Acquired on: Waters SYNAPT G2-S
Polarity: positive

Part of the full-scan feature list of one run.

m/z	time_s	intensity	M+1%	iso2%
656.546	584	3.3e2	-	-
482.860	585	2.7e3	74	-
732.510	585	1.3e3	-	-
550.339	585	5.5e2	-	-
930.712	585	4.5e2	-	-
709.505	585	3.6e2	-	-
676.518	585	3.3e2	-	-
920.689	586	1.7e3	-	-
519.405	586	1.4e3	67	-
772.577	586	8.8e2	49	-
577.429	586	4.0e2	-	-
663.459	586	3.9e2	-	-
795.602	586	3.8e2	-	-
605.389	586	3.4e2	-	-
909.800	586	3.4e2	-	-
688.484	587	2.1e3	-	-
510.891	587	1.2e3	65	-
728.547	587	9.9e2	-	-
930.725	587	8.6e2	-	-
1020.775	587	7.9e2	50	-
601.429	587	6.4e2	-	-
577.374	587	5.5e2	-	-
337.105	587	3.8e2	-	-
814.600	587	3.4e2	72	-
187.127	587	3.4e2	-	-
832.635	588	3.3e3	46	-
728.555	588	1.2e3	48	-
593.344	588	9.5e2	34	-
720.525	588	4.9e2	-	-
820.616	588	4.6e2	-	-
783.595	588	3.8e2	-	-
283.174	588	3.5e2	-	-
754.536	588	3.2e2	-	-
788.610	589	3.1e3	59	14
425.410	589	1.7e3	44	-
495.308	589	8.3e2	-	-
640.498	589	6.4e2	-	-
836.609	589	5.8e2	-	-
677.472	589	5.7e2	67	-
506.186	589	4.1e2	-	-
596.474	589	4.0e2	-	-
550.422	589	3.9e2	-	-
744.583	590	2.5e3	76	-
684.524	590	9.1e2	41	-
818.615	590	7.1e2	-	-
512.377	590	5.5e2	-	-
694.542	590	4.3e2	-	-
600.471	590	4.1e2	-	-
579.444	590	4.0e2	-	-
313.183	590	3.8e2	-	-
460.193	590	3.4e2	-	-
700.557	591	2.7e3	-	-
601.435	591	8.5e2	-	-
215.127	591	4.7e2	-	-
776.633	591	4.1e2	-	-
273.167	591	3.8e2	-	-
656.531	592	3.5e3	-	-
556.404	592	1.5e3	-	-
723.539	592	6.3e2	-	-
627.428	592	3.3e2	-	-
717.510	592	3.2e2	-	-
612.505	593	3.5e3	-	-
406.329	593	1.2e3	-	-
407.335	593	7.7e2	-	-
523.340	593	7.2e2	-	-
420.343	593	5.8e2	-	-
675.517	593	4.6e2	-	-
422.303	593	4.6e2	-	-
479.334	593	3.5e2	-	-
564.358	593	3.3e2	-	-
490.288	593	3.2e2	-	-
568.479	594	3.3e3	-	-
507.365	594	8.0e2	-	-
425.413	594	4.8e2	-	-
732.530	594	4.0e2	-	-
677.513	594	3.2e2	-	-
419.373	595	3.4e3	-	-
524.452	595	2.7e3	-	-
480.425	595	1.9e3	-	-
682.503	595	7.0e2	-	-
512.380	595	5.8e2	-	-
957.762	595	3.7e2	-	-
163.098	595	3.5e2	-	-
771.606	595	3.3e2	-	-
305.303	595	3.2e2	-	-
557.406	596	7.4e2	-	-
760.225	596	7.2e2	-	-
819.612	596	6.5e2	-	-
577.341	596	5.1e2	-	-
838.631	596	4.7e2	-	-
149.024	597	3.8e3	-	-
167.034	597	9.0e2	-	-
759.222	597	9.0e2	-	-
377.326	597	4.1e2	-	-
788.575	597	4.0e2	-	-
785.584	597	4.0e2	-	-
523.600	597	3.5e2	-	-
409.272	599	5.7e3	-	-
548.426	599	3.0e3	44	-
539.913	599	1.2e3	-	-
1078.817	599	7.4e2	-	-
129.055	599	6.7e2	-	-
870.647	599	4.6e2	-	-
702.531	599	4.3e2	-	-
488.395	599	3.7e2	-	-
335.126	599	3.6e2	-	-
820.630	599	3.3e2	-	-
607.363	600	6.0e2	-	-
539.358	600	5.4e2	-	-
958.753	600	5.3e2	-	-
469.328	600	4.2e2	-	-
787.583	600	4.0e2	-	-
813.600	600	3.8e2	-	-
468.388	600	3.5e2	-	-
730.572	600	3.5e2	-	-
351.100	600	3.2e2	-	-
565.386	601	2.1e3	-	-
521.381	601	1.7e3	-	-
308.208	601	7.0e2	-	-
747.556	601	6.9e2	-	-
663.452	601	6.3e2	-	-
815.590	601	5.7e2	-	-
941.776	601	5.4e2	71	-
701.531	601	4.2e2	-	-
863.636	601	4.1e2	58	-
724.609	601	4.0e2	-	-
937.824	601	3.7e2	-	-
797.622	601	3.4e2	-	-
631.574	601	3.2e2	-	-
817.593	601	3.2e2	-	-
839.290	602	1.2e3	45	-
544.457	602	1.0e3	-	-
703.548	602	8.7e2	52	-
698.592	602	6.3e2	-	-
814.568	602	6.0e2	61	-
721.525	602	5.4e2	-	-
717.563	602	5.0e2	-	-
958.759	602	4.9e2	-	-
484.253	602	4.8e2	-	-
703.539	602	4.7e2	-	-
823.314	602	4.7e2	-	-
446.268	602	4.4e2	-	-
729.562	602	4.4e2	-	-
731.522	602	4.2e2	-	-
817.633	602	4.0e2	-	-
709.507	602	3.7e2	-	-
789.591	602	3.7e2	-	-
420.345	602	3.7e2	-	-
909.791	602	3.5e2	-	-
664.514	602	3.3e2	-	-
672.530	602	3.3e2	-	-
775.585	602	3.2e2	-	-
761.218	603	5.7e2	-	-
719.538	603	4.3e2	-	-
752.559	603	3.8e2	-	-
772.575	603	3.6e2	-	-
758.222	604	1.2e3	-	-
439.426	604	8.0e2	-	-
733.528	604	6.1e2	-	-
494.352	604	3.5e2	-	-
621.375	605	1.3e3	48	-
605.401	605	8.1e2	52	-
870.656	605	4.1e2	-	-
379.194	605	3.8e2	-	-
473.399	606	3.0e3	36	-
511.355	606	2.1e3	37	17
311.295	606	1.4e3	-	-
720.524	606	8.2e2	-	-
280.097	606	8.0e2	-	-
490.424	606	6.4e2	-	-
439.342	606	4.6e2	-	-
737.543	606	4.1e2	-	-
207.101	606	3.9e2	-	-
690.487	606	3.5e2	-	-
230.141	606	3.5e2	-	-
414.430	607	7.8e2	-	-
146.981	607	4.6e2	-	-
594.458	607	4.2e2	-	-
165.091	607	3.3e2	-	-
507.322	607	3.2e2	-	-
304.300	608	1.2e3	-	-
814.583	608	8.5e2	-	-
760.218	608	7.9e2	-	-
395.168	608	7.2e2	-	-
745.543	608	5.3e2	-	-
443.255	608	4.7e2	-	-
427.282	608	4.4e2	-	-
826.635	608	3.7e2	-	-
790.595	608	3.5e2	-	-
719.522	609	1.3e3	-	-
794.604	609	5.3e2	-	-
551.344	609	4.9e2	-	-
621.454	609	3.8e2	-	-
483.220	609	3.3e2	-	-
761.583	609	3.2e2	-	-
517.334	610	5.5e2	-	-
703.488	610	4.4e2	-	-
965.769	610	4.2e2	-	-
706.508	610	4.1e2	-	-
681.579	610	3.4e2	-	-
429.283	610	3.3e2	-	-
338.342	611	4.5e3	23	-
569.434	611	7.8e2	37	-
600.465	611	4.7e2	-	-
291.141	611	4.5e2	-	-
489.294	611	3.9e2	-	-
835.596	611	3.4e2	-	-
577.446	612	2.8e3	74	-
568.935	612	6.3e2	46	-
770.567	612	5.8e2	-	-
489.282	612	4.8e2	-	-
337.107	612	4.0e2	-	-
1136.860	612	3.7e2	-	-
788.591	612	3.6e2	-	-
175.132	612	3.4e2	-	-
218.155	612	3.4e2	-	-
799.627	612	3.1e2	-	-
684.203	613	3.6e3	60	50
578.658	613	7.8e2	55	-
411.345	613	6.7e2	-	-
747.546	613	5.1e2	-	-
656.494	613	4.5e2	-	-
688.201	613	4.0e2	-	-
159.059	613	4.0e2	-	-
700.571	613	3.8e2	-	-
423.220	613	3.5e2	-	-
747.532	615	5.0e3	32	-
533.309	615	1.1e3	-	-
745.536	615	6.3e2	-	-
485.301	615	5.7e2	-	-
820.647	615	5.5e2	-	-
551.504	615	5.1e2	-	-
746.541	615	4.9e2	-	-
942.781	615	4.6e2	-	-
484.934	615	4.5e2	-	-
626.660	615	4.0e2	-	-
783.600	615	3.9e2	-	-
599.418	615	3.4e2	-	-
768.589	615	3.4e2	-	-
744.548	615	3.3e2	-	-
725.519	616	5.9e3	-	-
733.536	616	9.2e2	52	-
964.764	616	6.5e2	-	-
727.526	616	6.2e2	-	-
439.194	616	5.2e2	-	-
351.141	616	5.2e2	-	-
691.497	616	4.6e2	-	-
635.389	616	3.6e2	-	-
462.954	616	3.6e2	-	-
172.095	616	3.2e2	-	-
578.662	617	1.1e3	40	-
505.183	617	9.2e2	-	-
312.326	617	7.1e2	-	-
957.757	617	5.5e2	-	-
614.483	617	4.9e2	-	-
683.502	617	4.9e2	-	-
717.509	618	6.1e2	-	-
776.541	618	6.0e2	-	-
313.186	618	4.5e2	-	-
671.455	618	3.2e2	-	-
696.649	619	1.7e3	-	-
363.311	619	4.5e2	-	-
324.061	619	4.2e2	-	-
781.583	619	3.6e2	-	-
420.344	620	2.2e3	32	-
701.522	620	4.5e2	-	-
790.589	620	3.9e2	-	-
473.302	620	3.2e2	-	-
859.606	621	1.7e3	-	-
523.339	621	1.0e3	-	-
419.315	621	8.7e2	40	-
460.275	621	5.0e2	-	-
440.969	621	4.7e2	-	-
275.164	621	4.3e2	-	-
702.539	621	4.2e2	-	-
777.539	621	3.3e2	-	-
323.059	622	2.0e3	-	-
607.441	622	1.1e3	-	-
697.652	622	9.0e2	-	-
696.579	622	6.3e2	-	-
875.582	622	5.1e2	-	-
507.364	622	4.9e2	-	-
833.240	622	4.8e2	-	-
575.103	622	3.8e2	-	-
583.403	623	6.4e2	-	-
420.042	623	5.9e2	-	-
512.415	623	5.3e2	-	-
504.439	623	4.1e2	-	-
425.325	623	4.1e2	-	-
562.917	624	2.3e3	-	-
746.550	624	5.0e2	-	-
649.409	624	4.9e2	-	-
783.610	624	4.0e2	-	-
733.507	624	3.7e2	-	-
909.792	624	3.5e2	-	-
446.979	624	3.4e2	-	-
540.903	625	2.5e3	68	-
794.595	625	6.0e2	49	-
367.021	625	5.7e2	-	-
500.910	625	3.7e2	-	-
858.612	625	3.5e2	-	-
518.888	626	3.1e3	65	-
550.417	626	1.5e3	-	-
876.599	626	1.4e3	-	-
1046.756	626	7.6e2	36	-
597.955	626	4.5e2	-	-
664.506	626	4.3e2	-	-
561.361	626	4.0e2	-	-
665.455	626	3.9e2	-	-
728.601	626	3.2e2	-	-
505.390	627	4.4e3	24	-
606.468	627	3.4e3	77	-
992.745	627	1.7e3	-	-
1002.730	627	1.4e3	-	-
577.440	627	5.6e2	-	-
930.732	627	4.5e2	-	-
726.623	627	4.5e2	-	-
345.041	627	3.7e2	-	-
865.681	627	3.4e2	-	-
496.876	628	2.8e3	-	-
459.271	628	1.3e3	-	-
149.024	628	4.2e2	-	-
834.238	628	3.8e2	-	-
174.128	628	3.6e2	-	-
677.471	628	3.2e2	-	-
483.376	629	1.7e3	-	-
474.862	629	1.6e3	-	-
952.732	629	4.1e2	-	-
377.327	629	3.5e2	-	-
639.488	629	3.4e2	-	-
959.763	629	3.4e2	-	-
904.695	631	2.7e3	-	-
445.263	631	1.0e3	-	-
1003.736	631	8.3e2	-	-
565.566	631	7.7e2	-	-
443.305	631	6.5e2	-	-
832.239	631	5.3e2	-	-
761.559	631	3.9e2	-	-
799.618	631	3.5e2	81	-
488.395	631	3.4e2	-	-
424.997	631	3.3e2	-	-
860.666	632	3.6e3	44	17
958.702	632	3.2e3	54	24
587.549	632	9.7e2	-	-
747.555	632	8.4e2	66	-
593.419	632	5.0e2	-	-
717.500	632	4.2e2	-	-
732.595	632	3.5e2	-	-
540.446	632	3.5e2	-	-
914.678	633	5.6e3	59	18
816.639	633	3.0e3	68	-
447.404	633	1.5e3	-	-
682.509	633	7.1e2	-	-
731.578	633	6.6e2	-	-
382.997	633	4.4e2	-	-
773.604	633	3.8e2	-	-
527.246	633	3.3e2	-	-
772.614	634	3.2e3	44	-
603.523	634	6.3e2	-	-
935.609	634	6.0e2	67	-
689.479	634	5.4e2	-	-
418.264	634	4.9e2	-	-
614.179	634	4.5e2	-	-
810.600	634	4.2e2	76	-
677.483	634	4.1e2	-	-
658.504	634	4.0e2	-	-
187.145	634	3.7e2	-	-
594.456	634	3.3e2	-	-
340.085	634	3.2e2	-	-
860.608	635	1.5e3	53	-
794.603	635	6.2e2	-	-
714.591	635	6.0e2	-	-
875.608	635	4.9e2	-	-
734.535	635	4.6e2	-	-
324.062	635	3.9e2	-	-
775.589	635	3.5e2	-	-
728.589	636	3.0e3	45	-
891.582	636	1.3e3	53	-
663.421	636	4.8e2	-	-
173.078	636	4.3e2	-	-
691.499	636	4.0e2	-	-
732.581	636	3.9e2	-	-
684.564	637	2.9e3	41	-
666.638	637	7.0e2	39	-
355.069	637	4.3e2	-	-
705.544	637	4.1e2	-	-
313.187	637	3.5e2	-	-
937.828	637	3.2e2	-	-
847.555	638	1.6e3	65	-
831.579	638	6.7e2	54	-
490.213	638	3.6e2	-	-
165.114	638	3.4e2	-	-
907.848	638	3.2e2	-	-
640.537	639	2.0e3	-	-
577.334	639	6.7e2	-	-
911.658	639	6.3e2	-	-
199.181	639	4.6e2	-	-
698.590	639	4.2e2	-	-
421.352	639	3.7e2	-	-
732.525	639	3.5e2	-	-
